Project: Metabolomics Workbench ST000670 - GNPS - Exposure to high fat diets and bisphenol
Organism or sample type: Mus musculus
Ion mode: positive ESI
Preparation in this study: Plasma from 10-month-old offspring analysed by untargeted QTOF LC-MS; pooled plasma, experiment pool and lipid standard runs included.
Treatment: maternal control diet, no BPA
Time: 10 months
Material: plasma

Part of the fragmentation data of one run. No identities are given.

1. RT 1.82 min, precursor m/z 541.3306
[
> 522.3561,50
> 504.3439,24
> 339.2897,9
> 184.0734,100
> 125.0002,7
> 104.1067,4
]

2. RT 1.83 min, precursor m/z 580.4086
[
> 580.4081,10
> 572.3707,35
> 522.3546,100
> 504.3451,5
> 184.0723,17
]

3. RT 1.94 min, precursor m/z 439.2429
[
> 439.2473,40
> 379.2480,10
> 379.2168,18
> 355.2149,5
> 337.2043,100
> 319.1927,27
> 298.2723,15
> 207.1014,5
> 135.0799,6
]

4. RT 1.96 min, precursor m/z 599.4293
[
> 599.4321,10
> 570.4563,100
> 570.3511,13
> 553.4272,8
> 511.2795,11
> 371.2274,50
> 337.2054,14
> 319.1938,4
> 177.1106,7
> 133.0854,6
]

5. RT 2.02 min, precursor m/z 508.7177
[
> 504.3433,96
> 504.2589,6
> 502.7287,4
> 482.4041,100
> 482.3626,71
> 465.3747,19
> 445.2690,64
> 283.1757,47
> 184.0709,5
> 104.1072,6
]

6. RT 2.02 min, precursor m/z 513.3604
[
> 513.3645,26
> 510.3552,88
> 492.3459,25
> 433.2714,4
> 327.2895,8
> 184.0734,100
> 125.0002,7
]

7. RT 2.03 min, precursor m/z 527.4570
[
> 513.3651,23
> 510.4077,32
> 510.3563,42
> 510.1897,4
> 492.3456,12
> 457.1516,4
> 328.2051,100
> 327.2022,98
> 184.0723,10
> 178.1163,7
> 177.1114,16
> 134.0889,11
> 133.0857,40
> 90.0631,4
> 89.0603,17
]

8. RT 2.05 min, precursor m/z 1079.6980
[
> 1079.7007,100
> 608.3223,60
> 570.3556,10
> 549.3746,3
> 549.3108,3
> 548.3710,5
> 548.3037,9
> 533.3331,3
> 532.3378,12
> 532.2737,3
> 531.2798,3
> 510.3540,14
> 492.2795,6
> 489.2296,3
> 463.2097,3
]

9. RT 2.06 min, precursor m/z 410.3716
[
> 410.3751,100
> 387.2202,13
> 375.2551,4
> 369.2090,22
> 227.0604,3
> 59.0908,3
> 59.0626,69
]

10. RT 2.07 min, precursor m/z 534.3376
[
> 534.3421,26
> 531.3868,44
> 531.2737,17
> 489.2158,5
> 487.3613,4
> 478.2111,6
> 475.2685,9
> 433.1542,100
> 377.0913,15
> 321.0291,6
]

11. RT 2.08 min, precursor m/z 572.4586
[
> 572.4636,42
> 555.4359,5
> 534.3429,18
> 534.2747,41
> 531.3843,6
> 531.1677,5
> 478.2097,5
> 475.2695,9
> 433.1533,100
> 377.0915,19
> 373.2332,7
> 372.2305,6
> 321.0290,8
> 244.9953,5
]

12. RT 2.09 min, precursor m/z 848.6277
[
> 848.6303,100
> 831.6011,2
> 635.3835,11
> 576.3302,22
> 531.2736,18
> 411.1820,2
> 397.2018,2
> 263.1265,3
> 177.1107,2
> 133.0847,2
> 119.0843,2
]

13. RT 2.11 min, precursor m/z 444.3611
[
> 438.3781,98
> 433.1562,11
> 421.3510,51
> 239.1490,100
> 195.1229,5
> 177.1132,7
> 133.0861,8
]

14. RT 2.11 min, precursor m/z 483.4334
[
> 466.3821,65
> 444.3377,23
> 438.3802,7
> 421.3516,5
> 284.1784,94
> 283.1750,100
> 239.1479,11
> 195.1218,4
> 178.1145,7
> 177.1108,15
> 134.0884,11
> 133.0853,33
> 89.0599,18
]

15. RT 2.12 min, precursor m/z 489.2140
[
> 489.2164,60
> 483.4066,91
> 466.3811,22
> 433.1533,69
> 377.0911,100
> 321.0280,37
> 284.1776,28
> 283.1742,30
> 165.0288,6
> 147.0197,11
]

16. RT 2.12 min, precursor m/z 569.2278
[
> 569.2307,78
> 506.2386,7
> 489.2163,47
> 433.1534,44
> 377.0915,100
> 321.0275,62
> 241.0624,5
> 165.0309,7
> 147.0196,11
]

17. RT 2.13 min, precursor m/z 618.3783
[
> 618.3782,100
> 589.3256,26
> 531.2744,3
> 119.0851,1
> 88.1128,27
]

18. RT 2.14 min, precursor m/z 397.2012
[
> 397.2030,33
> 380.3354,9
> 352.3481,4
> 352.3197,100
> 335.2932,36
> 332.2175,4
> 314.2105,5
> 263.1291,10
> 199.1097,4
> 197.1282,10
> 135.0800,5
> 133.0651,4
> 119.0844,49
]

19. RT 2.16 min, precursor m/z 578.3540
[
> 533.2808,100
> 532.2781,13
> 526.4296,66
> 526.3848,24
> 509.4044,11
> 509.1840,39
> 453.1212,9
> 443.3348,10
> 413.1862,5
> 399.2093,8
> 398.2050,8
> 327.2007,23
> 265.1353,5
> 264.1310,9
> 184.0738,5
> 133.0638,8
> 120.0885,20
> 119.0851,40
]

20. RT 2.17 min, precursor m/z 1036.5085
[
> 1036.5103,30
> 804.6024,16
> 548.3015,44
> 531.2745,100
> 397.2010,5
]

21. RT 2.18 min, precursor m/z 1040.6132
[
> 1040.6268,18
> 1036.5094,20
> 553.2560,47
> 548.3004,20
> 531.2736,71
> 510.3552,100
> 397.2001,5
]

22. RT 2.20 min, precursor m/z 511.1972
[
> 511.1981,100
> 493.3449,2
> 492.3478,5
> 482.4026,6
> 473.1431,2
> 465.3786,2
> 455.1342,32
> 399.3051,2
> 283.1740,1
> 185.0760,1
> 184.0721,17
]

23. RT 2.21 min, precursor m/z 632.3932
[
> 632.3926,24
> 630.5045,7
> 630.3782,21
> 553.2544,100
> 531.2751,8
> 102.1283,9
]

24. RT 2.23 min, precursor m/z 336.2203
[
> 331.2129,28
> 313.2054,26
> 301.2495,5
> 301.2111,100
> 284.1581,4
]

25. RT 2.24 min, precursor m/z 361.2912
[
> 361.2914,23
> 355.2809,100
> 355.2248,5
> 337.2732,4
> 331.2134,31
> 313.2032,12
> 301.2111,20
]

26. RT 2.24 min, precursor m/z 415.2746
[
> 373.2600,9
> 373.2275,23
> 361.2922,14
> 356.2894,4
> 355.2823,23
> 355.2504,6
> 355.2159,10
> 338.2738,6
> 331.2148,100
> 331.1646,5
> 313.2050,70
> 301.2135,8
> 295.1927,11
> 264.2401,8
> 119.0847,4
]

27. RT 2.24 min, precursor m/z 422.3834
[
> 422.3827,45
> 415.2825,41
> 373.2615,18
> 373.2249,16
> 361.2943,12
> 355.2763,15
> 355.2535,8
> 355.2138,7
> 349.2199,6
> 345.2311,8
> 331.2150,100
> 313.2043,57
> 195.1210,15
]

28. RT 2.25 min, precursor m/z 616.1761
[
> 616.1750,48
> 576.3290,100
> 557.1613,5
> 531.2719,83
> 411.1789,8
> 397.1980,12
> 263.1266,13
> 119.0842,5
]

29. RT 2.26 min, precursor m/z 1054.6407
[
> 1054.6425,17
> 721.5067,100
> 672.5239,67
> 672.4276,5
> 524.3712,99
> 459.2789,12
> 184.0711,11
]

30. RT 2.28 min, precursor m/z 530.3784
[
> 530.3792,21
> 524.3703,57
> 506.3572,5
> 341.3033,4
> 184.0726,100
> 124.9993,5
]

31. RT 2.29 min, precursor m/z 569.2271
[
> 569.2314,48
> 562.3231,25
> 546.3530,100
> 503.2516,6
> 487.2778,33
> 341.3054,13
]

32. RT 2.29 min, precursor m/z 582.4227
[
> 582.4230,9
> 569.4151,32
> 569.2300,74
> 562.3234,30
> 546.3510,100
> 524.3702,66
> 503.2554,20
> 487.2764,42
> 341.2984,8
> 184.0721,23
]

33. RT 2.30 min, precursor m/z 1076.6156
[
> 1076.6167,6
> 677.4777,100
> 633.4522,48
> 633.4107,4
> 628.4954,17
> 617.1769,25
> 546.3519,24
]

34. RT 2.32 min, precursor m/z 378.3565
[
> 378.3577,90
> 372.3114,34
> 355.2845,50
> 355.1080,8
> 338.7498,4
> 337.2725,90
> 336.2193,4
> 333.2963,5
> 332.2188,11
> 314.2098,12
> 293.9895,6
> 281.2432,9
> 263.2369,100
> 245.2249,52
> 151.0946,14
> 133.1086,4
]

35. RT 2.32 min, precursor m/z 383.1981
[
> 383.1975,100
> 378.3577,9
> 378.2687,51
> 327.1342,3
> 323.1762,4
> 301.2076,4
> 211.0515,3
> 147.1149,4
> 147.0782,3
> 119.0847,9
> 83.0493,3
]

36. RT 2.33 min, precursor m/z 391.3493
[
> 391.3483,6
> 383.3307,31
> 383.1976,73
> 378.2668,12
> 279.1575,6
> 167.0317,12
> 149.0222,100
> 59.0623,6
]

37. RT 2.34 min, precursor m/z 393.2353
[
> 393.2391,100
> 391.3515,21
> 391.3098,7
> 391.2833,40
> 391.2367,15
> 390.0492,4
> 383.3519,7
> 383.3282,13
> 383.2009,25
> 337.2064,10
> 329.1786,7
> 311.2548,14
> 279.1557,9
> 209.0811,8
> 191.0702,4
> 167.0338,18
> 150.0228,10
> 149.0227,85
]

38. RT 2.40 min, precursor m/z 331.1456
[
> 331.1460,100
> 314.1390,6
> 299.1415,5
> 251.1455,10
> 237.1629,7
> 236.1188,9
> 235.1475,78
> 234.1392,5
> 225.0649,9
> 220.1248,100
> 219.1152,4
> 206.0914,5
> 205.0991,13
> 150.0244,5
> 149.0239,7
> 147.0784,5
> 91.0538,5
]

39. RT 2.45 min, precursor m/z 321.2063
[
> 321.2091,100
> 279.1466,4
> 273.1566,3
> 225.1089,2
> 221.9249,2
> 196.1079,3
> 189.0412,2
> 165.0058,1
> 154.0649,2
> 146.9960,1
> 137.0248,2
> 127.0073,1
> 119.0210,2
> 110.9795,3
> 84.0816,1
> 72.9690,3
> 59.0720,1
> 56.9691,9
]

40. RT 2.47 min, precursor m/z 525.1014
[
> 507.3646,42
> 506.3607,6
> 342.3084,4
> 185.0760,21
> 184.0733,100
> 124.9994,5
> 105.1107,4
> 104.1077,18
]

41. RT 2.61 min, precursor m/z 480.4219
[
> 480.4250,100
> 435.3706,12
> 239.1490,24
> 133.0834,4
> 89.0573,2
]

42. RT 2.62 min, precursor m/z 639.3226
[
> 637.3041,58
> 622.3141,8
> 583.2474,76
> 582.2458,18
> 581.2422,100
> 527.1857,17
> 526.1835,9
> 525.1791,47
> 469.1154,12
> 393.0850,19
> 337.0231,22
]

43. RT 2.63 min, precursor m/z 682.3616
[
> 682.3629,100
> 659.2865,15
> 637.3046,18
> 581.2414,8
> 525.1781,2
]

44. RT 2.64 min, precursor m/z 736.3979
[
> 682.3619,100
> 637.3047,32
> 581.2411,23
> 525.1790,7
]

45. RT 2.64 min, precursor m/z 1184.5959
[
> 1184.6001,39
> 637.3065,4
> 548.2999,11
> 531.2745,100
]

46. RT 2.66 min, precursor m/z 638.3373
[
> 582.2466,100
> 581.2424,28
> 526.1835,24
> 525.1792,11
> 394.0894,4
> 393.0860,6
> 337.0233,7
]

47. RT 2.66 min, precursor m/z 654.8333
[
> 638.3065,100
> 637.3025,87
> 582.2448,41
> 581.2406,67
> 526.1835,11
> 525.1796,21
> 469.1174,4
> 393.0862,8
> 337.0236,8
]

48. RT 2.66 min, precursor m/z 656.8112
[
> 654.3302,6
> 640.3153,43
> 639.3124,100
> 638.3084,31
> 637.3055,48
> 584.2514,12
> 583.2493,37
> 582.2462,56
> 581.2430,52
> 527.1850,8
> 526.1843,21
> 525.1796,25
> 469.1184,5
> 394.0893,4
> 393.0863,10
> 337.0238,12
]

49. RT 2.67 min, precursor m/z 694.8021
[
> 660.2900,17
> 659.2865,96
> 656.3281,6
> 640.3154,56
> 639.3099,100
> 638.3124,16
> 637.3027,82
> 584.2498,43
> 583.2471,85
> 582.2453,29
> 581.2397,44
> 528.1931,7
> 527.1835,27
> 526.1797,12
> 525.1815,12
> 393.0842,8
> 337.0254,7
> 59.0622,24
]

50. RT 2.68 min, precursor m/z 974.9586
[
> 974.9590,15
> 738.4092,11
> 724.4090,4
> 660.2901,10
> 659.2861,57
> 655.3321,6
> 654.3297,19
> 639.3091,8
> 638.3079,23
> 637.3041,100
> 581.2424,13
]

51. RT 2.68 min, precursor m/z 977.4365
[
> 977.4407,12
> 975.4664,12
> 974.9611,16
> 660.2899,19
> 659.2877,100
> 639.3120,5
> 638.3079,9
> 637.3036,30
> 581.2404,7
]

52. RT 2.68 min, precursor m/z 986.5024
[
> 986.4968,5
> 977.9406,12
> 977.4393,15
> 975.4616,14
> 974.9627,15
> 683.3636,18
> 682.3628,100
> 660.2895,6
> 659.2867,26
> 655.3330,4
> 654.3315,22
> 638.3067,14
> 637.3051,92
> 581.2439,10
]

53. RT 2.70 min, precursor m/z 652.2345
[
> 637.3026,5
> 635.2852,100
> 579.2202,6
> 184.0719,11
]

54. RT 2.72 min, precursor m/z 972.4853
[
> 972.4805,17
> 655.3336,6
> 654.3296,30
> 638.3093,21
> 637.3019,100
> 581.2409,13
]

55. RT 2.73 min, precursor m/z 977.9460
[
> 977.9363,28
> 972.9825,18
> 972.4805,21
> 661.2902,5
> 660.2879,50
> 659.2835,100
> 654.3276,5
> 638.3068,22
> 637.3029,96
> 582.2420,4
> 581.2397,27
> 525.1764,4
]

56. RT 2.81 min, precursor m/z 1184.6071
[
> 1184.5974,56
> 654.3306,11
> 637.3043,27
> 548.2983,6
> 538.3862,26
> 531.2728,100
> 397.1995,5
]

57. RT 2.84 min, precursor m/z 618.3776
[
> 618.3758,100
> 589.3253,95
> 576.3305,4
> 531.2726,23
> 119.0843,5
> 88.1122,49
]

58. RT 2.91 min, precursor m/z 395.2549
[
> 395.2523,24
> 391.3629,5
> 391.2868,18
> 383.3278,30
> 383.0121,5
> 339.2209,12
> 279.1623,10
> 167.0329,11
> 149.0229,100
]

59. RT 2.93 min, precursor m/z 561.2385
[
> 561.2372,100
> 540.4152,5
> 540.3898,22
> 540.2611,8
> 531.2761,69
> 501.2977,22
> 397.2073,10
> 184.0732,3
]

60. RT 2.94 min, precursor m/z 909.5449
[
> 909.5451,13
> 626.3576,17
> 616.1730,7
> 553.2535,100
]

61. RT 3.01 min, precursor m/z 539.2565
[
> 539.2540,51
> 524.3700,100
> 521.3791,9
> 506.3547,11
> 483.1914,6
> 185.0753,5
> 184.0720,33
> 159.0800,18
]

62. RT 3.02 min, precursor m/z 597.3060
[
> 597.3078,100
> 562.4915,8
> 555.2950,9
> 539.3897,98
> 539.2549,31
> 538.3848,7
> 537.2808,16
> 524.3922,6
> 524.3664,9
> 521.3693,6
> 483.1898,6
> 455.1324,13
> 403.2097,6
> 184.0718,10
> 159.0786,5
> 59.0625,11
]

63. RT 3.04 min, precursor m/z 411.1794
[
> 397.1981,16
> 284.3282,5
> 284.2933,100
> 133.0634,11
]

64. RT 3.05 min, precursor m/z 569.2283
[
> 569.2282,88
> 554.2581,100
> 553.2540,92
> 419.1809,5
> 371.0983,9
> 355.0694,6
]

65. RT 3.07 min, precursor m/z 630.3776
[
> 630.3763,35
> 589.3257,100
> 576.3295,11
> 531.2716,44
> 397.2002,6
> 263.1298,5
> 119.0839,6
> 100.1124,6
]

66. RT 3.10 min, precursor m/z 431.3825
[
> 431.3829,100
> 413.3203,19
> 413.2648,88
> 408.3064,24
> 396.2932,18
> 391.2819,8
> 276.2623,10
> 266.1743,11
> 244.1896,27
> 228.1947,23
> 226.1756,11
> 209.1791,14
> 209.1525,12
> 198.1870,10
> 173.1319,23
> 165.0871,7
> 163.1469,11
> 149.1346,8
]

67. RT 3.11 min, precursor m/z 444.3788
[
> 444.3767,99
> 431.3842,68
> 431.3454,10
> 431.2503,12
> 413.2658,24
> 360.2522,16
> 342.2411,22
> 341.2383,5
> 244.1866,5
> 228.1950,9
> 209.1855,5
> 209.1521,4
> 193.1531,5
> 191.1429,7
> 173.1282,11
> 59.0616,100
]

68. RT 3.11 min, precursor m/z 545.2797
[
> 545.2789,42
> 444.3781,37
> 444.3364,12
> 435.1689,100
> 431.3855,12
> 431.3393,5
> 379.1029,12
> 360.2473,6
> 359.2460,4
> 342.2419,11
> 341.2372,4
> 229.0016,34
> 184.0747,6
> 183.0409,18
> 165.0295,8
]

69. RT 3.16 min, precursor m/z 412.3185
[
> 412.3157,8
> 367.2814,100
> 352.3115,17
> 275.2577,19
]

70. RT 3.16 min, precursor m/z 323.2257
[
> 306.1622,87
> 56.9663,100
]

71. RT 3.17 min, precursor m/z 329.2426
[
> 329.2412,100
> 327.2903,62
> 327.2424,5
> 327.2271,3
> 327.2195,5
> 327.1505,3
> 327.0751,23
> 310.2182,3
> 251.0559,4
> 152.0636,4
]

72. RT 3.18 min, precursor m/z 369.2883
[
> 369.2878,62
> 362.3235,4
> 351.3088,15
> 345.2997,36
> 327.2878,100
> 253.2502,10
]

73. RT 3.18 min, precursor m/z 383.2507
[
> 383.2547,43
> 369.2874,100
> 359.2461,52
> 351.3053,17
> 345.3006,33
> 341.2352,65
> 327.2891,69
> 323.2254,10
> 253.2504,8
]

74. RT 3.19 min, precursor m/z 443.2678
[
> 443.2654,53
> 401.2600,15
> 391.2822,26
> 383.3283,17
> 383.2504,30
> 369.2893,14
> 359.2463,68
> 350.3111,8
> 345.2899,7
> 345.2281,16
> 341.2357,100
> 327.2907,9
> 327.2184,22
> 323.2230,11
> 309.2048,7
> 279.1598,7
> 167.0324,9
> 149.0218,67
]
